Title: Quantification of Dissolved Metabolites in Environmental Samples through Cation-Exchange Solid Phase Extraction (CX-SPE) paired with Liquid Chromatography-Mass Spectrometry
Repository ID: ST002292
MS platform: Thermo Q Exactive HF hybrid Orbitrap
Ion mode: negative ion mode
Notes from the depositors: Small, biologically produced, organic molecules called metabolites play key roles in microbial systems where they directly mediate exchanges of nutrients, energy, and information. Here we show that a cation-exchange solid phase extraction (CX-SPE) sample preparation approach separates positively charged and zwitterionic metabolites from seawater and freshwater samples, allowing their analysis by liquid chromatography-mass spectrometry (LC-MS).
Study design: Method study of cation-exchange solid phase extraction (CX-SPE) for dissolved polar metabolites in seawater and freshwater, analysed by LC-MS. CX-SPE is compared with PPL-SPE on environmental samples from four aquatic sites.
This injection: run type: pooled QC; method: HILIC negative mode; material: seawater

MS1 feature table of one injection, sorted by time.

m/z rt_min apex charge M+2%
144.056 1.68 2.7e5 - -
146.072 1.68 2.5e5 - -
162.067 1.68 2.4e5 - -
230.013 1.68 2.3e5 - -
162.078 1.68 2.0e5 - -
133.040 1.68 1.6e5 - -
225.023 1.68 1.6e5 - -
184.062 1.68 1.5e5 - -
174.078 1.68 1.4e5 - -
228.089 1.68 1.4e5 - -
201.078 1.68 1.4e5 - -
183.067 1.68 1.4e5 - -
158.072 1.68 1.1e5 - -
176.082 1.68 8.9e4 - -
149.009 1.68 8.6e4 - -
115.029 1.68 8.3e4 - -
66.009 1.70 1.8e5 - -
153.038 1.70 9.6e4 - -
180.066 1.70 9.4e4 - -
135.044 1.70 9.3e4 - -
312.012 1.70 8.6e4 - -
163.076 1.71 2.4e5 - -
61.002 1.71 1.9e5 - -
179.035 1.71 1.5e5 - -
177.055 1.71 1.3e5 - -
149.027 1.71 1.1e5 - -
208.025 1.71 9.5e4 - -
229.063 1.71 8.6e4 - -
135.031 1.71 5.8e4 - -
173.957 1.71 4.8e4 - -
185.118 1.73 2.7e5 - -
244.029 1.73 2.4e5 - -
224.056 1.73 1.3e5 - -
146.965 1.73 9.5e4 - -
189.092 1.73 9.3e4 - -
112.998 1.73 8.4e4 - -
155.107 1.73 7.1e4 - -
317.140 1.73 5.7e4 - -
227.071 1.73 4.7e4 - -
326.189 1.73 4.2e4 - -
181.050 1.74 2.5e5 - -
227.108 1.74 1.5e5 - -
297.154 1.74 7.8e4 - -
189.055 1.74 6.9e4 - -
128.034 1.74 6.4e4 - -
233.082 1.74 5.0e4 - -
261.114 1.74 4.6e4 - -
191.071 1.76 1.3e5 - -
168.103 1.76 9.8e4 - -
251.072 1.76 9.7e4 - -
61.026 1.76 5.7e4 - -
212.987 1.76 4.4e4 - -
108.021 1.76 4.1e4 - -
125.899 1.76 3.6e4 - -
242.176 1.77 2.4e5 1 -
225.056 1.77 1.4e5 - -
205.087 1.77 1.4e5 - -
61.027 1.77 9.3e4 - -
379.139 1.77 5.4e4 - -
113.076 1.77 5.1e4 - -
103.039 1.77 4.7e4 - -
178.054 1.77 4.1e4 - -
82.960 1.77 4.0e4 - -
165.019 1.79 1.9e5 - -
141.055 1.79 4.4e4 - -
201.982 1.80 1.5e5 - -
151.039 1.80 7.8e4 - -
201.113 1.80 7.4e4 - -
145.123 1.80 4.9e4 - -
169.123 1.80 4.4e4 - -
267.124 1.80 3.8e4 - -
122.035 1.82 2.3e5 - -
145.086 1.82 1.6e5 - -
118.029 1.82 1.2e5 - -
161.060 1.82 6.5e4 - -
191.057 1.82 6.5e4 - -
84.044 1.82 6.1e4 - -
101.035 1.82 5.5e4 - -
191.035 1.82 4.9e4 - -
146.047 1.82 4.5e4 - -
226.181 1.82 3.6e4 - -
213.113 1.83 6.7e4 - -
193.087 1.83 6.5e4 - -
242.013 1.83 6.5e4 - -
211.062 1.83 4.4e4 - -
196.061 1.85 2.3e5 - -
107.049 1.85 1.9e5 - -
226.995 1.85 1.6e5 - -
187.040 1.85 5.7e4 - -
125.060 1.85 4.6e4 - -
210.932 1.85 4.3e4 - -
152.035 1.87 2.2e5 - -
185.027 1.87 1.9e5 - -
213.016 1.87 1.8e5 - -
232.968 1.87 1.5e5 - -
108.019 1.87 1.2e5 - -
180.030 1.87 9.0e4 - -
115.029 1.87 8.3e4 - -
281.249 1.87 4.4e4 - -
420.171 1.87 4.1e4 - -
151.051 1.87 3.7e4 - -
195.067 1.87 3.6e4 - -
227.002 1.88 2.0e5 - -
167.053 1.88 1.3e5 - -
311.035 1.88 1.2e5 - -
207.012 1.88 1.1e5 - -
189.030 1.88 8.9e4 - -
170.028 1.88 6.8e4 - -
165.030 1.88 5.7e4 - -
215.009 1.88 4.6e4 - -
109.941 1.88 4.1e4 - -
171.048 1.90 1.6e5 - -
119.061 1.90 1.2e5 - -
185.065 1.90 1.0e5 - -
205.036 1.90 7.9e4 - -
182.046 1.90 7.5e4 - -
228.161 1.90 7.1e4 - -
201.090 1.90 4.5e4 - -
189.022 1.90 3.9e4 - -
180.103 1.90 3.8e4 - -
225.008 1.90 3.7e4 - -
68.995 1.92 1.7e5 - -
179.071 1.92 9.1e4 - -
127.076 1.92 5.4e4 - -
159.031 1.92 4.8e4 - -
172.051 1.92 4.7e4 - -
179.093 1.92 3.9e4 - -
117.091 1.93 2.1e5 - -
187.134 1.93 1.3e5 - -
208.934 1.93 8.8e4 - -
212.131 1.93 6.7e4 - -
61.005 1.93 5.3e4 - -
328.156 1.93 4.7e4 - -
296.143 1.93 4.1e4 - -
243.034 1.95 3.2e5 - -
184.991 1.95 3.0e5 - -
184.007 1.95 2.1e5 - -
154.087 1.95 1.9e5 - -
183.012 1.95 1.7e5 - -
200.986 1.95 1.5e5 - -
196.064 1.95 6.8e4 - -
211.007 1.95 6.5e4 - -
188.035 1.95 5.2e4 - -
269.083 1.95 4.2e4 - -
146.024 1.96 1.4e5 - -
251.105 1.96 4.0e4 - -
78.973 1.96 3.7e4 - -
155.071 1.98 1.1e5 - -
171.831 1.98 5.0e4 - -
164.065 1.98 4.1e4 - -
120.045 1.98 4.0e4 - -
149.076 1.99 3.0e5 - -
148.070 1.99 2.7e5 - -
119.034 1.99 5.8e4 - -
176.057 1.99 5.1e4 - -
651.346 1.99 5.1e4 - -
157.012 1.99 4.6e4 - -
136.051 2.01 2.9e5 - -
144.045 2.01 2.9e5 - -
79.956 2.01 2.5e5 - -
410.096 2.01 2.1e5 - -
421.005 2.01 1.3e5 - -
372.973 2.01 1.3e5 - -
237.077 2.01 1.3e5 - -
270.027 2.01 1.2e5 - -
200.938 2.01 1.1e5 - -
193.050 2.01 1.1e5 - -
101.023 2.01 1.0e5 - -
306.086 2.01 9.7e4 - -
198.283 2.01 9.6e4 - -
199.735 2.01 9.1e4 - -
283.986 2.01 8.9e4 - -
260.982 2.01 7.7e4 - -
237.090 2.01 6.1e4 - -
141.091 2.01 6.0e4 - -
306.076 2.01 6.0e4 - -
149.024 2.01 5.2e4 - -
242.105 2.01 5.0e4 - -
145.983 2.01 4.7e4 - -
92.026 2.01 4.7e4 - -
421.170 2.01 4.4e4 - -
131.044 2.01 4.0e4 - -
166.094 2.01 3.8e4 - -
220.989 2.02 2.6e5 - -
155.988 2.02 2.1e5 - -
167.053 2.02 1.2e5 - -
388.052 2.02 7.4e4 - -
167.836 2.02 5.8e4 - -
91.039 2.02 3.6e4 - -
168.030 2.04 1.2e5 - -
61.036 2.04 8.2e4 - -
88.003 2.04 3.8e4 - -
180.033 2.06 2.2e5 - -
152.071 2.06 7.9e4 - -
169.834 2.06 7.3e4 - -
258.045 2.06 4.9e4 - -
139.015 2.06 4.2e4 - -
108.021 2.07 2.8e5 - -
229.018 2.07 1.2e5 - -
451.330 2.07 5.1e4 - -
